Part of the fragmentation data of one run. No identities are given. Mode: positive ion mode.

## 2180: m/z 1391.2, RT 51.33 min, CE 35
very strong (over 50%)	1344.4 1371.4 1372.2
strong (15 to 50%)	775.4 1047.8 1053.2 1102.1 1201.5 1207.6 1258.2 1285.7 1343.5 1366.0 1374.7

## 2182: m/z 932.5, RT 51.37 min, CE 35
very strong (over 50%)	913.7 914.6
strong (15 to 50%)	741.4 818.0 872.7 895.9 902.5 911.6 915.8
medium (4 to 15%)	795.9 885.3 892.6 912.4 922.5

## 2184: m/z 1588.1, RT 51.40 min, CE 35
very strong (over 50%)	1181.2 1361.7 1529.5 1567.4
strong (15 to 50%)	708.7 802.6 959.9 1328.9 1365.9 1367.1 1535.3 1543.1 1559.4 1569.7

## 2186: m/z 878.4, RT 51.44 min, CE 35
very strong (over 50%)	765.6 850.4 860.4 861.4
strong (15 to 50%)	763.8 764.7 859.6
medium (4 to 15%)	692.2 747.6 779.5 818.8 831.8 833.4 843.6

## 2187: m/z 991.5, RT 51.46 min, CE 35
very strong (over 50%)	878.5 972.7 973.7 974.6
strong (15 to 50%)	854.8 860.5 874.2 876.7 877.7 892.6 946.5 947.6 955.3 963.5

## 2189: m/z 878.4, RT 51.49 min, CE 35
very strong (over 50%)	765.5 850.4 860.4 861.5
strong (15 to 50%)	551.4 763.7 833.0 841.6 842.5 859.5
medium (4 to 15%)	764.9 818.8 834.1 843.2

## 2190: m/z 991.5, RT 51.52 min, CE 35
very strong (over 50%)	878.6 963.6 972.8 973.4 974.3
strong (15 to 50%)	779.4 877.7 944.9
medium (4 to 15%)	854.9 861.6 892.3 947.4 955.0 967.6

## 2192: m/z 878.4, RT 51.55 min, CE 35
very strong (over 50%)	860.5 861.5
strong (15 to 50%)	761.4 763.9 765.4 850.5 859.5
medium (4 to 15%)	551.4 664.5 747.5 779.6 831.9 833.4 843.5

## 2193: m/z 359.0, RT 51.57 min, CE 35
very strong (over 50%)	341.0
strong (15 to 50%)	340.3
medium (4 to 15%)	212.3 265.0 270.1 313.2 314.9 317.7 323.1 331.2 339.4 342.1 358.7
weak (up to 4%)	330.4

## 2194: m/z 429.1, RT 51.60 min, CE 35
very strong (over 50%)	341.0 411.0
strong (15 to 50%)	410.2
medium (4 to 15%)	335.0 358.0 358.9 374.9 384.1 385.1 387.4 393.0 401.1 409.1 412.1

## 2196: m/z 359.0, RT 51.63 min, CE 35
very strong (over 50%)	340.9
medium (4 to 15%)	265.0 315.1 318.0 322.9 327.0 338.9 341.9 358.9
weak (up to 4%)	212.1 271.0 299.2 301.1 314.3

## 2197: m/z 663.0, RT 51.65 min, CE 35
very strong (over 50%)	609.0 645.1
strong (15 to 50%)	545.1 548.9 644.1
medium (4 to 15%)	356.2 577.3 603.1 604.1 616.9 618.2 619.4 627.3 643.1

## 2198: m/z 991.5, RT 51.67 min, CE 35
very strong (over 50%)	878.6 963.4 972.9 973.8 974.6
strong (15 to 50%)	634.9 860.3 871.3 877.3 946.7 955.0
medium (4 to 15%)	480.3 876.6 944.6

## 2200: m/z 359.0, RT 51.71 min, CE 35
very strong (over 50%)	340.9
medium (4 to 15%)	264.9 270.1 315.1 317.5 323.0 327.1 331.2 339.1 342.1 359.0
weak (up to 4%)	245.2 330.2 338.3

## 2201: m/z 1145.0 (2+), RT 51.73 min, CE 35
very strong (over 50%)	1101.9 1124.3 1126.2 1126.9 1129.7
strong (15 to 50%)	1042.4 1068.8 1100.9 1108.0 1110.9 1119.7 1127.7 1130.7 1420.1

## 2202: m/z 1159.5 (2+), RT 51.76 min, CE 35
very strong (over 50%)	1093.1 1141.0 1720.8
strong (15 to 50%)	597.2 894.3 1044.6 1123.2 1132.0 1135.5 1137.3 1141.8 1142.6 1310.7 1721.8

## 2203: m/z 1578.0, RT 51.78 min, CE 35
very strong (over 50%)	1531.5 1544.8 1546.9 1553.9
strong (15 to 50%)	601.5 680.3 1259.6 1263.8 1521.1 1540.9 1548.0 1548.7 1560.0 1564.1

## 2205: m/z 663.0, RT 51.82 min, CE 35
very strong (over 50%)	609.0
strong (15 to 50%)	545.0 644.7
medium (4 to 15%)	356.1 416.0 548.2 549.1 569.0 577.1 603.1 627.1 643.1 644.0 645.3

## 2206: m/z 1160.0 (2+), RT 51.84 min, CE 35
very strong (over 50%)	1093.4 1142.5
strong (15 to 50%)	1007.9 1057.7 1084.0 1123.9 1141.6 1310.7 1423.8 1720.7 1721.8
medium (4 to 15%)	894.5 1065.6 1140.9

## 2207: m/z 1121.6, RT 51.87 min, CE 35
very strong (over 50%)	1007.5 1092.6 1102.7 1103.6
strong (15 to 50%)	664.5 878.3 973.7 1008.5 1021.7 1048.7 1064.8 1085.0 1093.9 1104.7

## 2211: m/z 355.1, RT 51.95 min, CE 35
very strong (over 50%)	267.0
strong (15 to 50%)	337.1
medium (4 to 15%)	284.9 327.1 336.3 339.2
weak (up to 4%)	261.1 311.1 314.0 318.9 335.0 338.5

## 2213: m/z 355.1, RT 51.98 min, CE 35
very strong (over 50%)	267.0
strong (15 to 50%)	337.1
medium (4 to 15%)	284.9 336.4 354.8
weak (up to 4%)	261.0 309.1 311.1 313.2 319.0 327.0 335.1 338.0 339.0

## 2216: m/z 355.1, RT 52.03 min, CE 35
very strong (over 50%)	267.0
strong (15 to 50%)	337.1
medium (4 to 15%)	284.9 336.4 339.2
weak (up to 4%)	240.8 311.2 312.9 314.0 326.1 327.2 335.1 338.2 355.1

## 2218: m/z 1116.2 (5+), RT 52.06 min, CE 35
very strong (over 50%)	1099.7 1103.2 1229.0
strong (15 to 50%)	1043.5 1045.7 1090.8 1093.9 1096.8 1097.7 1098.5 1100.6 1185.3 1296.4 1344.6

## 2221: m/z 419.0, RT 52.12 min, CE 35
very strong (over 50%)	401.1
strong (15 to 50%)	324.1 400.3
medium (4 to 15%)	325.2 330.1 373.5 374.4 375.2 377.7 383.1 391.2 398.4 399.1 403.1

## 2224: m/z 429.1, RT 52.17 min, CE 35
very strong (over 50%)	341.1 411.1
strong (15 to 50%)	410.3
medium (4 to 15%)	335.1 358.5 374.9 382.6 384.3 385.1 387.8 393.2 401.0 409.2 412.1

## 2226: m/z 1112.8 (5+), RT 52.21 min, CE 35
very strong (over 50%)	959.0 1052.9 1094.4 1201.4 1225.0 1281.6
strong (15 to 50%)	951.1 953.6 1076.8 1143.2 1171.5 1331.6 1338.8 1438.3

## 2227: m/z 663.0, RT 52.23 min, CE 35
very strong (over 50%)	609.1 644.3 645.1
strong (15 to 50%)	545.1 549.3 568.5 577.3 603.5 617.0 626.3 627.2 642.3 643.2
medium (4 to 15%)	547.7

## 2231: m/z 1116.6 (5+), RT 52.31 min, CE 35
very strong (over 50%)	1099.4 1103.2
strong (15 to 50%)	845.4 1097.9 1143.0 1175.7 1185.2 1196.2 1213.3 1215.7 1224.9 1225.7 1257.2 1413.9

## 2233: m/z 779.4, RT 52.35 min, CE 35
very strong (over 50%)	664.8 761.1
strong (15 to 50%)	480.3 551.4 719.7 751.4 759.0 761.8 762.6
medium (4 to 15%)	666.5 733.0 743.4 744.3 760.4

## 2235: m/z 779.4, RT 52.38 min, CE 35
very strong (over 50%)	760.7 761.4 762.5
strong (15 to 50%)	480.3 551.3 642.8 664.2 665.0 666.3 720.2 742.4 743.2 744.3 758.8

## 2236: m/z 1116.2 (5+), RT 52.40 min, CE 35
very strong (over 50%)	964.9 1095.3 1097.7 1098.6 1103.7 1176.1 1257.6
strong (15 to 50%)	1069.8 1082.2 1099.2 1159.2 1220.5 1344.1 1365.2

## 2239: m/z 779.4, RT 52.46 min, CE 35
very strong (over 50%)	760.7 761.4 762.5
strong (15 to 50%)	480.3 551.3 664.4 665.1 666.3 719.5 734.7 742.9 744.4 751.4 759.0

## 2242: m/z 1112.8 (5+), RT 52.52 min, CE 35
very strong (over 50%)	1094.6 1196.4 1224.9
strong (15 to 50%)	932.5 997.8 1045.8 1053.4 1068.6 1090.7 1093.7 1171.3 1201.7 1220.5 1282.1

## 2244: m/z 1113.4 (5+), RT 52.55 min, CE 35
very strong (over 50%)	1053.3 1094.7 1225.1 1253.2
strong (15 to 50%)	953.4 959.0 1158.9 1192.0 1197.1 1201.9 1213.8 1282.3 1343.4 1437.7

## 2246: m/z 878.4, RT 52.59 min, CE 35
very strong (over 50%)	860.3 861.5
strong (15 to 50%)	763.7 765.5 833.7 842.1 850.5 859.3
medium (4 to 15%)	666.5 741.5 761.4 814.7 818.7 831.9

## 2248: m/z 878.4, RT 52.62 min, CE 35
very strong (over 50%)	765.4 859.7 860.6 861.5
strong (15 to 50%)	761.3 763.7 818.6 833.7 841.9 850.1 850.7
medium (4 to 15%)	779.5 815.6 832.1

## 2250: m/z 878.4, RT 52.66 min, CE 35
very strong (over 50%)	850.3 860.5 861.5
strong (15 to 50%)	551.2 749.5 763.7 764.8 765.5 818.6 833.3 841.8 859.6
medium (4 to 15%)	779.4 831.9

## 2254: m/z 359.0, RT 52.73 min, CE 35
very strong (over 50%)	341.1
strong (15 to 50%)	340.3
medium (4 to 15%)	269.0 270.0 315.1 317.1 318.0 323.0 330.4 331.2 339.0 342.0 358.9
weak (up to 4%)	313.3

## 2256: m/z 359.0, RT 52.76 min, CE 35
very strong (over 50%)	341.0
strong (15 to 50%)	340.2
medium (4 to 15%)	265.0 270.2 271.1 315.1 317.9 327.1 330.6 331.4 338.9 342.1 358.9
weak (up to 4%)	322.7

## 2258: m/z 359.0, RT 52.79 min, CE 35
very strong (over 50%)	341.0
strong (15 to 50%)	340.4
medium (4 to 15%)	270.1 315.1 317.9 327.0 339.1 342.2 358.9
weak (up to 4%)	269.2 299.2 313.2 329.2 330.6

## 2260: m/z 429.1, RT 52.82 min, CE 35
very strong (over 50%)	341.0 411.1
strong (15 to 50%)	385.1 393.0 409.0 410.3
medium (4 to 15%)	315.2 335.0 358.3 369.4 384.3 388.0 412.0 429.0

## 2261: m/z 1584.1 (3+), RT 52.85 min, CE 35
very strong (over 50%)	1551.4 1620.9 1665.8 1669.8 1702.8 1747.3 1772.8 1821.8 1954.5
strong (15 to 50%)	1144.7 1367.1 1692.3 1865.7 1866.7

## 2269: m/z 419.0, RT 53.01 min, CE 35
very strong (over 50%)	401.1
strong (15 to 50%)	324.2 400.2
medium (4 to 15%)	325.2 330.1 331.1 358.9 375.1 377.9 383.0 390.8 399.1 402.0 403.1

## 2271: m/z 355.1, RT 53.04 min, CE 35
very strong (over 50%)	267.0
strong (15 to 50%)	284.9 337.1
medium (4 to 15%)	314.0 336.1
weak (up to 4%)	261.0 309.1 310.9 319.1 327.0 335.1 338.3 339.1 354.9

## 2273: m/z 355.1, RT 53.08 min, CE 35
very strong (over 50%)	267.0
strong (15 to 50%)	336.9
medium (4 to 15%)	284.9 339.0
weak (up to 4%)	261.0 268.9 309.2 311.1 313.8 319.0 326.1 335.0 337.9 355.1

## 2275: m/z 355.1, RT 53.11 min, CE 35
very strong (over 50%)	267.0
strong (15 to 50%)	337.1
medium (4 to 15%)	284.9 314.0 336.3 338.1 339.2
weak (up to 4%)	261.0 284.3 309.1 310.1 311.0 327.1 335.1

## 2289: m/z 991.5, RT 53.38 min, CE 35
very strong (over 50%)	972.7 973.7 974.7
strong (15 to 50%)	805.3 877.1 878.6 892.6 955.2 963.5
medium (4 to 15%)	854.6 876.5 947.6 956.5 971.0

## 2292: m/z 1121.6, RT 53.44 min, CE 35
very strong (over 50%)	1102.7 1103.6
strong (15 to 50%)	762.9 878.6 984.9 1006.9 1007.8 1075.3 1085.2 1104.5
medium (4 to 15%)	906.6 1034.7 1041.5 1100.9

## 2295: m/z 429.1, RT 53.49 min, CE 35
very strong (over 50%)	341.1 411.0
strong (15 to 50%)	410.2
medium (4 to 15%)	315.0 334.9 358.1 383.2 385.1 387.9 393.1 400.4 401.1 409.1 412.0

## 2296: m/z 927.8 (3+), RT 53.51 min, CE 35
very strong (over 50%)	813.1 909.1 909.8 1033.8
strong (15 to 50%)	792.0 867.3 868.1 881.2 882.1 891.0 906.9 908.2 968.2 1201.3

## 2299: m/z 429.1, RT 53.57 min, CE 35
very strong (over 50%)	341.0 411.1
strong (15 to 50%)	410.3
medium (4 to 15%)	335.1 358.7 373.2 374.8 384.9 387.9 393.2 401.2 409.1 412.2 428.9

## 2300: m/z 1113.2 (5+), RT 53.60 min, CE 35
very strong (over 50%)	1094.5 1196.1
strong (15 to 50%)	951.2 1069.4 1168.1 1171.1 1197.1 1224.7 1225.5 1253.4 1258.7 1266.5 1290.7 1557.7

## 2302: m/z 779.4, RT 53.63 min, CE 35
very strong (over 50%)	761.3
strong (15 to 50%)	480.4 551.4 664.5 665.4 666.4 733.0 734.8 742.9 751.5 759.0 760.7 762.4
medium (4 to 15%)	719.7

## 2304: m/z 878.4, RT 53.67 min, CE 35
very strong (over 50%)	765.5 850.6 859.8 860.6 861.6
strong (15 to 50%)	551.3 761.5 763.9 779.4 818.9 831.8 833.4 834.7 843.4

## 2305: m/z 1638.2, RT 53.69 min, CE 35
very strong (over 50%)	1607.2
strong (15 to 50%)	1427.7 1568.9 1601.9
medium (4 to 15%)	903.3 1328.0 1368.2 1375.0 1460.7 1480.4 1525.9 1595.4 1610.0 1619.5

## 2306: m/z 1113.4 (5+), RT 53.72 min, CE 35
very strong (over 50%)	1053.4 1094.6 1225.8
strong (15 to 50%)	985.4 1046.6 1077.2 1086.1 1095.3 1202.2 1253.7 1259.5 1281.8 1343.6 1429.3

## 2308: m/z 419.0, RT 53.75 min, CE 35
very strong (over 50%)	401.1
strong (15 to 50%)	400.2
medium (4 to 15%)	324.0 325.1 330.0 359.2 375.0 378.1 382.3 383.1 391.1 399.1 403.1 419.0

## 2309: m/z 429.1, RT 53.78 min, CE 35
very strong (over 50%)	341.1 411.0
strong (15 to 50%)	410.2 412.0
medium (4 to 15%)	335.0 340.4 371.1 374.9 385.0 387.2 387.9 392.5 393.3 409.1

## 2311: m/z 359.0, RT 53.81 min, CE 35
very strong (over 50%)	341.1
strong (15 to 50%)	340.4
medium (4 to 15%)	268.9 270.0 315.0 316.1 317.3 318.1 323.2 326.9 331.2 338.8 342.0 359.1

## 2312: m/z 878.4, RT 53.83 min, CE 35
very strong (over 50%)	860.3 861.5
strong (15 to 50%)	763.7 765.3 818.8 841.9 850.6 859.3
medium (4 to 15%)	551.3 741.4 779.3 832.1 833.7 857.9

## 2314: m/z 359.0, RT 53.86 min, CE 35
very strong (over 50%)	341.0
medium (4 to 15%)	264.9 269.0 270.1 286.9 313.9 315.1 317.9 327.2 331.0 339.1 340.2 342.1
weak (up to 4%)	299.3

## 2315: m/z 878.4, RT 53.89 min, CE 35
very strong (over 50%)	850.5 860.5 861.5
strong (15 to 50%)	763.8 765.5 842.1 843.4 859.7
medium (4 to 15%)	551.2 650.3 761.3 818.6 833.3 849.4

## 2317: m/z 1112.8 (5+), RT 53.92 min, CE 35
very strong (over 50%)	958.9 1053.0 1093.8 1225.1 1281.6 1343.6 1437.7
strong (15 to 50%)	951.5 959.6 1094.7 1191.6 1196.4 1253.4 1258.8

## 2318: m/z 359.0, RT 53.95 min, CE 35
very strong (over 50%)	341.1
strong (15 to 50%)	340.3
medium (4 to 15%)	315.0 318.0 322.8 326.9 330.3 331.1 339.1 342.1 359.1
weak (up to 4%)	270.2 286.9 317.1

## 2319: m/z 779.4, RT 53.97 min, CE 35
very strong (over 50%)	761.2
strong (15 to 50%)	664.5 762.5
medium (4 to 15%)	480.3 534.3 551.3 647.1 665.3 666.4 734.7 742.5 743.2 751.3 759.1

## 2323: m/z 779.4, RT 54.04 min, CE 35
very strong (over 50%)	761.2
strong (15 to 50%)	480.3 664.4 665.0 666.3 732.9 743.2 751.4 762.4
medium (4 to 15%)	551.3 719.3 734.4 758.7 760.3

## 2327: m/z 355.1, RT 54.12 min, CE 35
very strong (over 50%)	267.0
strong (15 to 50%)	337.0
medium (4 to 15%)	284.9 319.2 335.1 336.3 339.1
weak (up to 4%)	261.0 269.0 310.5 311.1 313.8 338.0 354.9

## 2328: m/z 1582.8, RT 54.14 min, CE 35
very strong (over 50%)	1507.7 1525.8
strong (15 to 50%)	633.2 800.1 1000.5 1084.2 1236.3 1301.6 1421.9 1478.0 1506.7 1522.0 1535.4 1564.2

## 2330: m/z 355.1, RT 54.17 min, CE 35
very strong (over 50%)	267.0
strong (15 to 50%)	337.1
medium (4 to 15%)	284.9 336.3 339.2
weak (up to 4%)	261.1 295.2 296.0 309.2 319.2 326.8 335.1 338.1 354.8

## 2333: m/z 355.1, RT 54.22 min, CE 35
very strong (over 50%)	267.0
strong (15 to 50%)	337.0
medium (4 to 15%)	284.8 313.8 336.2 339.1
weak (up to 4%)	309.0 311.2 312.3 326.5 334.3 335.3 338.0 354.9

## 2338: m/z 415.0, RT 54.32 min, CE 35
very strong (over 50%)	327.0 396.5 397.2
strong (15 to 50%)	344.8
medium (4 to 15%)	321.1 370.5 371.2 373.9 379.2 386.2 394.8 395.5 398.3 399.1

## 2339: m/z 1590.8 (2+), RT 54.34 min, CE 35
very strong (over 50%)	1783.3
strong (15 to 50%)	1494.2 1500.2 1555.8 1559.6 1566.9 1571.6 1573.9 1650.1 1656.9 1691.7 1729.2 1836.8 1957.2

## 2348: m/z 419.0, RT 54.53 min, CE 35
very strong (over 50%)	401.0
strong (15 to 50%)	325.1 400.3
medium (4 to 15%)	324.1 359.4 373.0 374.1 375.0 377.0 377.9 383.2 398.0 399.1 401.9

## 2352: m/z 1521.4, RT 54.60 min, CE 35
very strong (over 50%)	1473.6
strong (15 to 50%)	752.3 1101.2 1170.8 1171.8 1227.7 1292.5 1330.2 1394.5 1483.8 1484.7 1490.0 1501.4 1503.1

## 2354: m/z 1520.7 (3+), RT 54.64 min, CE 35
very strong (over 50%)	1227.8 1473.2 1488.0 1502.1 1565.4 1803.5 1839.4 1904.5
strong (15 to 50%)	1433.7 1444.9 1484.2 1607.4 1615.2 1860.4

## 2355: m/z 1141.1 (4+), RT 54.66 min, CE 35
very strong (over 50%)	752.3 865.3 978.5 1122.1
strong (15 to 50%)	742.4 1018.2 1041.0 1063.8 1122.8 1216.6 1227.2 1464.6 1599.0 1614.7

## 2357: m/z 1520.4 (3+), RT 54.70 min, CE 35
very strong (over 50%)	1464.8 1473.3 1615.8
strong (15 to 50%)	1171.0 1227.8 1329.9 1391.7 1501.8 1529.8 1614.6 1705.7 1791.3 1848.0 1904.4

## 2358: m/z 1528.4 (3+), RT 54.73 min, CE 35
very strong (over 50%)	1403.0 1814.9
strong (15 to 50%)	752.5 1166.9 1239.0 1483.5 1484.4 1507.2 1508.8 1627.2 1683.7 1757.2 1814.3 1871.3

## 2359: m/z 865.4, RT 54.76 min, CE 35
very strong (over 50%)	801.4
strong (15 to 50%)	847.3
medium (4 to 15%)	750.9 828.9 846.6
weak (up to 4%)	403.2 784.4 805.2 806.0 845.0 848.3

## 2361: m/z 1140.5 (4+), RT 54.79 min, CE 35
very strong (over 50%)	752.3 865.5 978.5
strong (15 to 50%)	1110.0 1118.8 1122.8 1188.8 1270.0 1270.7 1501.7 1526.2 1527.0 1614.7 1615.8

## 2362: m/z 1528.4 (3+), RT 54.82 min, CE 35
very strong (over 50%)	1484.7 1627.6 1757.8
strong (15 to 50%)	865.6 1183.2 1329.6 1339.2 1453.2 1485.6 1636.8 1683.7 1815.7 1859.5 1907.3

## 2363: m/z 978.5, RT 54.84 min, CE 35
very strong (over 50%)	914.5
medium (4 to 15%)	403.2 942.0 958.2 959.8 960.7 961.7
weak (up to 4%)	841.6 864.1 896.8 918.9 934.1 947.4 948.3

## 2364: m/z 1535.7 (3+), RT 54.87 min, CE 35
very strong (over 50%)	1490.6 1493.2 1499.4 1513.9
strong (15 to 50%)	1432.0 1459.2 1486.5 1503.6 1504.3 1514.6 1624.4 1724.9 1757.7 1776.6

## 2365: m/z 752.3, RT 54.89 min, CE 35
very strong (over 50%)	688.4
strong (15 to 50%)	715.9 733.8 734.5
medium (4 to 15%)	403.4 638.0 658.7 692.2 692.9 705.9 708.0 731.9 733.2 735.5

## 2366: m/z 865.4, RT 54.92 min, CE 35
very strong (over 50%)	801.5
strong (15 to 50%)	750.9 829.0 846.8 847.6
medium (4 to 15%)	728.9 751.8 771.1 800.9 806.0 818.9 827.0 844.9 846.2

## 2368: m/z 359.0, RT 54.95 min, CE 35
very strong (over 50%)	341.0
medium (4 to 15%)	268.9 270.1 314.6 317.9 323.1 327.1 331.2 340.3 342.2 358.7
weak (up to 4%)	299.1 316.7 339.2

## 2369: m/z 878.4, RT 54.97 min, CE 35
very strong (over 50%)	859.7 860.5 861.4
strong (15 to 50%)	763.9 765.3 819.2 841.7 850.3
medium (4 to 15%)	692.3 761.3 832.4 833.3 843.4 849.1

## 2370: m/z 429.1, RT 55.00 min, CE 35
very strong (over 50%)	341.1 411.2
strong (15 to 50%)	410.4
medium (4 to 15%)	335.0 357.0 358.7 374.7 383.2 384.3 385.3 388.0 401.0 409.3 412.2

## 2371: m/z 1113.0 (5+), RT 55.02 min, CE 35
very strong (over 50%)	998.5 1053.2 1094.6 1196.2 1224.9 1282.1
strong (15 to 50%)	959.1 1049.9 1095.3 1099.5 1171.3 1201.4 1253.0 1481.1

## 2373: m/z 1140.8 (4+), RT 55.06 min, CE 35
very strong (over 50%)	752.5 865.5 978.7 1100.7 1122.7
strong (15 to 50%)	1094.8 1095.9 1102.5 1109.1 1110.3 1112.3 1119.9 1128.0 1284.3

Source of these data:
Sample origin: Homo sapiens
Instrument: Thermo LTQ XL
Preparation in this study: Sweat pooled, frozen, lyophilized; SDS-PAGE in 2 gels (175 ug peptides or 2 ug protein), slices excised, in-gel digested, reversed-phase nanoLC-MS/MS (Easy-Spray PepMap) on LTQ XL.
Sample: treatment: exercise on treadmill; material: sweat; method: gel loaded with 175ug_Peptide; fraction: gel slice 11
Data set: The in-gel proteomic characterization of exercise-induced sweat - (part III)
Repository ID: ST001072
